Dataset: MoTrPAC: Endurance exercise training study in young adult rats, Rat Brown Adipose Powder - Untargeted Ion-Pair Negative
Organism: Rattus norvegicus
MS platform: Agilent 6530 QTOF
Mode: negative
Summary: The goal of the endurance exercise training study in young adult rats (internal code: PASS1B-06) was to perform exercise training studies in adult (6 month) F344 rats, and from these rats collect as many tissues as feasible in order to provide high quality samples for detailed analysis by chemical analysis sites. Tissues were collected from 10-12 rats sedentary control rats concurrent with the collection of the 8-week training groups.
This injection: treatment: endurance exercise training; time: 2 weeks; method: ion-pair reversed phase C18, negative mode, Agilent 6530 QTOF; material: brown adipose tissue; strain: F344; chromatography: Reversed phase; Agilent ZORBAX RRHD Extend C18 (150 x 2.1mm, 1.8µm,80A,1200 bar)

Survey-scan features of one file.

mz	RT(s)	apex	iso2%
447.061	312	4.0e3	-
598.957	312	2.3e3	-
429.949	313	4.2e3	-
274.104	313	2.1e3	-
410.939	314	2.7e3	-
199.851	314	2.4e3	-
491.965	314	2.3e3	-
299.006	315	5.6e3	-
318.976	315	2.2e3	-
593.949	315	2.2e3	-
347.946	316	4.7e3	-
189.957	316	4.5e3	-
415.980	316	2.5e3	-
211.959	316	2.1e3	-
494.936	317	2.2e3	-
373.991	317	2.2e3	-
131.945	317	2.0e3	-
544.980	318	6.5e3	-
557.985	318	3.2e3	-
560.994	318	2.4e3	-
363.923	318	2.2e3	-
549.037	318	2.1e3	-
497.982	318	2.1e3	-
467.035	319	7.9e3	-
891.114	319	4.8e3	-
543.021	319	4.5e3	-
117.929	319	2.6e3	-
579.972	319	2.4e3	-
267.935	320	6.5e3	-
251.974	320	3.6e3	-
455.995	320	3.2e3	-
416.979	320	2.5e3	-
232.870	321	2.9e3	-
679.194	322	8.2e3	-
353.963	323	2.5e3	-
779.120	323	2.4e3	-
586.935	323	2.3e3	-
415.062	324	4.5e3	-
432.983	324	4.4e3	-
472.976	324	2.3e3	-
